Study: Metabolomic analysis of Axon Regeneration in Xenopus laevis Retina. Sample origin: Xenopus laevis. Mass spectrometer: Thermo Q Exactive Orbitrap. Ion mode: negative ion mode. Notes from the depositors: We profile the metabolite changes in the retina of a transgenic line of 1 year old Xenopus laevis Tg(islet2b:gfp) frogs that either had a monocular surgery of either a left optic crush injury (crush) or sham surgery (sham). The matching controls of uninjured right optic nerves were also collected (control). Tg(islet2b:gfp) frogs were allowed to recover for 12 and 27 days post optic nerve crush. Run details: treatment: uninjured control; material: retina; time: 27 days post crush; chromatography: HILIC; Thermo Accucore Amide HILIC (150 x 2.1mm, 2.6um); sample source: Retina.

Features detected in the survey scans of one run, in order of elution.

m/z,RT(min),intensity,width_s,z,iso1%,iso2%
166.9234,4.67,1.5e3,14,-,-,-
172.9405,4.67,1.4e3,12,-,-,-
140.9117,4.67,1.4e3,15,-,-,-
413.6499,4.67,1.3e3,13,-,-,-
259.8162,4.69,1.5e4,14,-,-,-
164.8386,4.69,4.4e3,14,-,-,-
443.6782,4.69,4.2e3,15,-,-,-
160.8450,4.69,3.4e3,15,-,-,-
211.8303,4.69,2.4e3,17,-,-,-
87.7146,4.69,1.6e3,25,-,-,-
166.8356,4.69,1.3e3,8,-,-,-
87.7115,4.76,1.2e3,27,-,-,-
789.3764,4.78,1.5e3,5,-,-,-
87.7089,4.79,1.3e3,15,-,-,-
132.8668,4.81,3.0e4,7,-,-,-
193.8150,4.81,2.6e4,5,-,-,-
180.8989,4.81,2.5e4,8,-,-,-
190.9278,4.81,2.3e4,7,-,-,-
163.8385,4.81,2.3e4,8,-,-,-
180.9723,4.81,2.1e4,8,-,-,-
134.8638,4.81,1.8e4,3,-,-,-
259.8162,4.81,1.8e4,4,-,-,-
248.9604,4.81,1.5e4,7,-,-,-
189.9309,4.81,1.5e4,5,-,-,-
198.8078,4.81,1.3e4,7,-,-,-
196.8108,4.81,1.0e4,8,-,-,-
221.8520,4.81,8.8e3,8,-,-,-
316.9480,4.81,8.3e3,8,-,-,-
441.6814,4.81,8.2e3,9,-,-,-
219.8549,4.81,8.2e3,8,-,-,-
203.7986,4.81,4.5e3,9,-,-,-
223.8492,4.81,4.2e3,8,-,-,-
181.8991,4.81,4.1e3,16,-,-,-
116.0027,4.81,3.7e3,23,-,-,-
91.0007,4.81,3.3e3,7,-,-,-
154.8976,4.81,3.3e3,9,-,-,-
237.8611,4.81,3.2e3,14,-,-,-
192.9282,4.81,3.1e3,7,-,-,-
166.9235,4.81,2.7e3,5,-,-,-
179.8411,4.81,2.4e3,7,-,-,-
135.9118,4.81,2.2e3,5,-,-,-
117.9998,4.81,2.2e3,21,-,-,-
219.8450,4.81,2.1e3,8,-,-,-
307.7726,4.81,2.0e3,30,-,-,-
195.8050,4.81,2.0e3,4,-,-,-
145.9407,4.81,1.9e3,6,-,-,-
297.7436,4.81,1.9e3,24,-,-,-
445.6754,4.81,1.8e3,8,-,-,-
415.6469,4.81,1.7e3,8,-,-,-
138.9199,4.81,1.7e3,7,-,-,-
116.9274,4.81,1.6e3,18,-,-,-
134.8641,4.83,1.9e4,7,-,-,-
439.6842,4.83,1.0e4,5,-,-,-
182.8960,4.83,8.4e3,8,-,-,-
137.0081,4.83,5.5e3,6,-,-,-
136.9087,4.83,5.3e3,4,-,-,-
443.6784,4.83,4.8e3,7,-,-,-
146.9376,4.83,4.6e3,7,-,-,-
238.9315,4.83,4.1e3,8,-,-,-
253.8267,4.83,4.0e3,10,-,-,-
469.7125,4.83,3.9e3,8,-,-,-
265.8510,4.83,3.9e3,7,-,-,-
437.6873,4.83,3.8e3,6,-,-,-
467.7157,4.83,3.8e3,10,-,-,-
174.8641,4.83,3.7e3,6,-,-,-
258.8188,4.83,3.7e3,12,-,-,-
217.8652,4.83,3.6e3,5,-,-,-
256.8219,4.83,3.5e3,9,-,-,-
128.8769,4.83,3.5e3,22,-,-,-
287.7150,4.83,3.3e3,8,-,-,-
471.7096,4.83,3.2e3,8,-,-,-
267.8481,4.83,3.0e3,7,-,-,-
163.8460,4.83,3.0e3,6,-,-,-
136.8609,4.83,2.8e3,7,-,-,-
413.6501,4.83,2.6e3,6,-,-,-
220.7974,4.83,2.6e3,24,-,-,-
110.8978,4.83,2.6e3,10,-,-,-
157.8621,4.83,2.5e3,12,-,-,-
261.8132,4.83,2.5e3,7,-,-,-
289.7120,4.83,2.5e3,6,-,-,-
123.9010,4.83,2.4e3,8,-,-,-
235.9259,4.83,2.3e3,6,-,-,-
239.8583,4.83,2.3e3,15,-,-,-
177.8440,4.83,2.1e3,13,-,-,-
184.8858,4.83,2.0e3,7,-,-,-
206.8396,4.83,2.0e3,28,-,-,-
225.8969,4.83,2.0e3,10,-,-,-
218.8003,4.83,1.9e3,20,-,-,-
70.9447,4.83,1.9e3,20,-,-,-
188.9324,4.83,1.8e3,18,-,-,-
229.8294,4.83,1.8e3,8,-,-,-
140.9117,4.83,1.7e3,6,-,-,-
72.9418,4.83,1.7e3,9,-,-,-
228.9025,4.83,1.6e3,8,-,-,-
249.9419,4.83,1.6e3,13,-,-,-
130.9952,4.83,1.6e3,5,-,-,-
465.7183,4.83,1.3e3,6,-,-,-
138.8591,4.83,1.3e3,8,-,-,-
298.7404,4.83,1.3e3,5,-,-,-
178.9036,4.83,1.3e3,6,-,-,-
102.9556,4.86,2.0e4,4,-,-,-
105.0181,4.86,9.7e3,6,-,-,-
104.9526,4.86,6.3e3,4,-,-,-
107.9926,4.86,4.3e3,9,-,-,-
96.9588,4.86,4.0e3,7,-,-,-
242.9434,4.86,2.4e3,28,-,-,-
96.9208,4.86,2.2e3,8,-,-,-
126.9793,4.86,1.6e3,9,-,-,-
186.8829,4.86,1.6e3,9,-,-,-
94.9893,4.86,1.4e3,9,-,-,-
92.9267,4.88,1.6e4,7,-,-,-
94.9238,4.88,1.0e4,7,-,-,-
168.8747,4.88,2.2e3,8,-,-,-
172.9405,4.88,2.0e3,23,-,-,-
227.8323,4.88,1.9e3,29,-,-,-
127.8801,4.88,1.4e3,13,-,-,-
91.8759,4.88,1.3e3,21,-,-,-
247.8900,4.90,2.7e3,16,-,-,-
789.4477,4.93,1.3e3,10,-,-,-
158.9775,4.95,1.9e3,9,-,-,-
102.9556,4.98,1.1e4,7,-,-,-
94.9238,4.98,7.2e3,7,-,-,-
105.0181,4.98,4.5e3,7,-,-,-
114.9887,4.98,1.5e3,15,-,-,-
180.8989,5.00,1.8e4,15,-,-,-
193.8150,5.00,1.6e4,6,-,-,-
137.0081,5.00,6.5e3,7,-,-,-
265.8510,5.00,5.7e3,9,-,-,-
204.9435,5.00,3.6e3,6,-,-,-
174.8641,5.00,2.4e3,7,-,-,-
258.9159,5.00,2.3e3,12,-,-,-
452.9229,5.00,2.2e3,10,-,-,-
229.8293,5.00,2.0e3,9,-,-,-
87.7145,5.00,1.8e3,18,-,-,-
145.9407,5.00,1.6e3,9,-,-,-
262.9761,5.00,1.5e3,27,-,-,-
308.7695,5.00,1.2e3,38,-,-,-
162.8411,5.04,4.6e3,6,-,-,-
162.8417,5.04,4.3e3,20,-,-,-
150.8857,5.04,4.3e3,7,-,-,-
384.9355,5.04,3.8e3,12,-,-,-
244.0956,5.04,3.2e3,15,-,-,-
261.8132,5.04,2.4e3,8,-,-,-
418.6053,5.04,1.6e3,9,-,-,-
140.9117,5.04,1.6e3,15,-,-,-
257.9190,5.04,1.4e3,7,-,-,-
142.9088,5.04,1.3e3,17,-,-,-
210.8418,5.04,1.3e3,8,-,-,-
180.9723,5.05,2.1e4,6,-,-,-
82.9706,5.05,2.0e4,6,-,-,-
172.8671,5.05,1.6e4,8,-,-,-
134.8642,5.05,1.2e4,10,-,-,-
189.9309,5.05,9.5e3,12,-,-,-
170.9434,5.05,5.9e3,12,-,-,-
152.8827,5.05,3.6e3,9,-,-,-
256.8219,5.05,2.8e3,9,-,-,-
467.7153,5.05,2.5e3,9,-,-,-
196.9464,5.05,2.2e3,9,-,-,-
240.9286,5.05,1.9e3,14,-,-,-
162.9116,5.05,1.5e3,21,-,-,-
178.9036,5.05,1.4e3,15,-,-,-
156.8946,5.05,1.2e3,9,-,-,-
789.4339,5.07,1.9e3,6,-,-,-
180.9723,5.11,2.5e4,3,-,-,-
248.8870,5.11,3.3e3,4,-,-,-
264.9345,5.11,2.9e3,13,-,-,-
332.9221,5.11,2.7e3,15,-,-,-
306.9191,5.11,2.5e3,12,-,-,-
87.7150,5.11,1.9e3,24,-,-,-
127.0002,5.11,1.9e3,9,-,-,-
158.9776,5.11,1.9e3,7,-,-,-
789.4077,5.12,1.7e3,5,-,-,-
87.7130,5.12,1.5e3,37,-,-,-
87.7149,5.12,1.4e3,19,-,-,-
87.7154,5.18,1.7e3,20,-,-,-
134.8648,5.23,2.8e3,5,-,-,-
87.7164,5.26,1.6e3,13,-,-,-
180.9723,5.28,2.9e4,4,-,-,-
132.8668,5.28,2.5e4,4,-,-,-
190.9278,5.28,2.3e4,4,-,-,-
118.9296,5.28,2.3e4,4,-,-,-
180.8989,5.28,1.6e4,5,-,-,-
248.9604,5.28,1.6e4,4,-,-,-
108.9008,5.28,1.3e4,4,-,-,-
316.9479,5.28,1.0e4,6,-,-,-
196.9464,5.28,8.4e3,5,-,-,-
110.8978,5.28,8.3e3,5,-,-,-
120.9267,5.28,8.2e3,4,-,-,-
136.8620,5.28,7.3e3,5,-,-,-
264.9345,5.28,5.2e3,5,-,-,-
146.9377,5.28,4.9e3,4,-,-,-
170.9434,5.28,4.1e3,7,-,-,-
332.9223,5.28,3.5e3,7,-,-,-
130.9566,5.28,3.4e3,5,-,-,-
80.9735,5.30,1.3e4,5,-,-,-
87.7163,5.33,1.5e3,22,-,-,-
87.7173,5.33,1.4e3,14,-,-,-
108.9007,5.37,1.0e4,3,-,-,-
134.8638,5.37,9.9e3,4,-,-,-
118.9296,5.39,2.6e4,3,-,-,-
